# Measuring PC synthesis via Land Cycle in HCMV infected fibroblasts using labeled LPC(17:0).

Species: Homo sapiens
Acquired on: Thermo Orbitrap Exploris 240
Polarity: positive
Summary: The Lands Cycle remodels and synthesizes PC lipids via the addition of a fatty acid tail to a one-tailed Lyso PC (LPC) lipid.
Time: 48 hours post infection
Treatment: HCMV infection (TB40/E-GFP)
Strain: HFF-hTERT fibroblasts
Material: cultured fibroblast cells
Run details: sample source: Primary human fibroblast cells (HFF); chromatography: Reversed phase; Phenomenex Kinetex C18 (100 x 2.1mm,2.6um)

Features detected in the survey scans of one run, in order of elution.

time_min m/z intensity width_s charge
7.40 757.554 2.3e6 8 -
7.40 770.510 1.7e6 5 -
7.40 776.519 1.5e6 5 -
7.41 754.538 2.2e7 5 1
7.42 772.585 3.5e8 9 1
7.42 734.569 1.6e8 7 1
7.42 777.616 1.0e8 10 1
7.42 801.616 4.9e7 6 1
7.42 796.585 3.8e7 7 1
7.42 718.574 1.7e7 8 1
7.42 739.601 1.4e7 7 -
7.42 776.610 4.6e6 9 -
7.42 736.531 3.9e6 4 1
7.42 835.604 2.7e6 10 -
7.42 757.622 1.9e6 5 -
7.43 520.509 3.3e7 5 1
7.43 724.528 3.0e7 6 1
7.43 538.519 1.5e7 4 1
7.43 639.640 3.0e6 4 1
7.43 560.501 2.5e6 4 1
7.43 502.498 1.9e6 4 1
7.45 1506.145 2.1e6 14 -
7.45 1484.097 2.1e6 2 1
7.45 1544.160 1.6e6 10 -
7.46 733.622 1.5e7 6 1
7.46 766.575 4.4e6 5 1
7.46 742.538 4.4e6 5 1
7.46 1532.163 3.4e6 5 1
7.46 704.559 2.3e6 6 1
7.46 700.527 2.1e6 8 -
7.46 1490.123 1.8e6 5 -
7.46 1494.147 1.6e6 5 1
7.46 721.645 1.5e6 8 1
7.46 1320.080 1.2e6 4 -
7.47 790.620 5.3e6 14 -
7.47 577.519 2.3e6 4 -
7.47 720.581 1.7e6 9 -
7.48 718.538 6.3e7 5 1
7.48 740.521 3.8e6 5 1
7.48 763.627 1.9e6 4 -
7.48 742.574 1.7e6 8 -
7.48 1132.772 1.3e6 8 1
7.48 1436.070 1.3e6 4 1
7.49 760.585 1.0e9 8 1
7.49 767.622 4.2e7 9 -
7.49 782.567 1.5e7 9 1
7.49 1520.162 1.5e7 6 1
7.49 723.570 1.3e7 5 1
7.49 774.544 9.6e6 5 1
7.49 663.454 8.1e6 5 1
7.49 822.601 6.3e6 8 -
7.49 1478.115 5.9e6 4 1
7.49 780.553 5.1e6 5 1
7.49 1483.147 3.6e6 4 1
7.49 680.480 3.1e6 4 1
7.49 1537.194 2.6e6 5 1
7.49 1501.102 1.8e6 3 1
7.49 1545.166 1.8e6 5 -
7.49 764.572 1.3e6 4 -
7.50 1525.194 1.0e7 5 1
7.50 706.574 2.6e6 10 1
7.50 713.531 2.1e6 4 -
7.50 769.628 1.5e6 8 -
7.50 1535.118 1.4e6 5 -
7.51 1530.225 1.4e6 8 1
7.52 1510.115 2.1e6 5 1
7.53 765.616 3.3e8 9 1
7.53 763.595 2.7e7 8 -
7.53 764.610 1.4e7 8 -
7.53 688.527 1.0e7 4 1
7.53 1265.845 9.3e6 4 1
7.53 768.625 8.1e6 8 -
7.53 768.589 6.4e6 9 1
7.53 827.632 4.6e6 8 1
7.53 823.604 3.7e6 9 -
7.53 712.528 3.3e6 5 -
7.53 1359.849 2.3e6 5 1
7.53 1354.894 1.5e6 5 1
7.53 1287.828 1.3e6 5 -
7.54 750.543 3.1e7 4 1
7.54 1337.866 3.9e6 4 1
7.55 745.620 7.1e6 5 1
7.55 1504.131 4.7e6 4 1
7.55 792.589 3.3e6 13 1
7.55 1551.211 2.8e6 7 -
7.55 818.606 2.8e6 11 -
7.55 1509.163 1.7e6 5 -
7.55 1528.132 1.4e6 11 -
7.55 1120.773 1.3e6 4 1
7.58 744.554 5.5e7 6 1
7.58 730.574 4.8e6 12 -
7.58 766.539 4.1e6 5 1
7.59 792.554 6.7e6 5 1
7.59 1546.179 4.5e6 7 1
7.59 1552.214 2.0e6 5 -
7.59 1488.098 1.7e6 4 -
7.59 603.535 1.5e6 5 -
7.59 819.609 1.4e6 8 -
7.60 1530.148 2.8e6 4 1
7.61 540.535 8.4e6 4 1
7.61 834.601 6.4e6 8 1
7.61 731.578 2.9e6 11 -
7.61 1572.194 2.5e6 5 -
7.61 706.538 2.2e6 5 1
7.62 776.560 2.4e6 4 -
7.63 786.600 4.8e8 9 1
7.63 762.545 1.5e7 5 1
7.63 808.582 1.2e7 8 1
7.63 714.543 4.1e6 8 1
7.63 784.525 1.7e6 4 1
7.64 748.585 7.7e7 8 1
7.64 791.632 5.8e7 10 1
7.64 768.554 4.1e7 5 1
7.64 753.616 3.7e7 8 1
7.64 794.605 1.1e7 9 1
7.64 790.533 3.2e6 4 1
7.64 1573.198 2.5e6 5 1
7.68 738.543 2.2e7 5 1
7.68 552.535 4.8e6 4 1
7.69 810.600 3.6e7 13 1
7.69 798.600 2.9e7 16 1
7.69 732.590 1.6e7 9 1
7.69 756.554 1.2e7 5 1
7.69 718.574 9.8e6 8 1
7.69 534.524 9.3e6 4 1
7.69 815.632 4.7e6 11 1
7.69 809.653 2.5e6 6 1
7.69 1518.151 2.1e6 5 1
7.69 1523.180 1.8e6 4 -
7.69 794.640 1.6e6 11 -
7.69 1492.131 1.4e6 4 1
7.69 1542.148 1.4e6 5 -
7.69 1539.212 1.3e6 5 1
7.69 848.616 1.2e6 8 -
7.70 732.554 7.1e7 5 1
7.70 803.632 2.6e7 12 1
7.70 737.585 1.7e7 4 1
7.70 747.637 5.4e6 6 1
7.70 794.569 4.6e6 6 1
7.70 591.534 2.2e6 5 1
7.70 1464.100 2.0e6 4 1
7.70 1535.179 1.9e6 5 1
7.70 820.621 1.6e6 8 1
7.71 754.536 4.8e6 5 1
7.71 825.619 3.2e6 15 -
7.72 764.640 8.5e6 6 1
7.72 758.605 5.9e6 11 1
7.72 1506.149 3.1e6 5 1
7.72 797.653 2.9e6 8 -
7.72 1108.771 2.8e6 5 1
7.72 1511.178 2.0e6 5 1
7.72 783.643 2.0e6 7 -
7.72 1565.227 1.7e6 5 1
7.73 1548.194 2.7e6 8 -
7.73 1560.192 2.1e6 5 1
7.74 726.543 1.2e7 5 1
7.74 537.535 3.3e6 5 1
7.75 1553.226 3.8e6 6 1
7.76 774.601 5.3e8 8 1
7.76 779.632 3.9e8 8 1
7.76 702.543 2.6e7 5 1
7.76 778.626 1.5e7 8 -
7.76 720.590 1.3e7 10 1
7.76 1134.787 1.3e7 4 -
7.76 764.559 9.3e6 5 1
7.76 836.616 7.9e6 11 1
7.76 610.184 6.7e6 4 1
7.76 1549.197 2.9e6 6 1
7.76 724.525 2.5e6 6 -
7.76 1500.135 1.5e6 5 -
7.77 1156.769 4.8e6 5 1
7.77 1476.139 1.6e6 5 1
7.77 798.655 1.6e6 7 -
7.79 796.582 1.2e7 13 1
7.79 614.535 1.0e7 5 1
7.79 1135.790 8.7e6 4 1
7.79 759.637 7.3e6 7 1
7.79 698.629 5.5e6 4 1
7.79 824.616 5.4e6 16 -
7.79 782.605 3.3e6 14 1
7.79 453.394 1.4e6 5 -
7.81 829.647 1.8e6 17 -
7.84 812.616 3.6e7 18 1
7.84 744.590 1.6e7 8 1
7.84 802.622 1.3e7 11 -
7.84 728.559 1.1e7 6 1
7.84 720.554 2.9e6 5 1
7.84 830.651 1.2e6 15 -
7.86 554.550 1.0e7 5 1
7.86 776.562 6.3e6 5 1
7.86 750.541 1.8e6 6 -
7.86 655.671 1.2e6 4 1
7.87 822.598 2.3e6 10 1
7.89 800.616 6.9e7 10 1
7.89 746.606 4.8e7 10 1
7.89 767.632 3.0e7 10 1
7.89 805.648 2.0e7 10 1
7.89 670.598 1.5e7 5 1
7.89 785.653 1.3e7 10 1
7.89 397.331 8.9e6 5 1
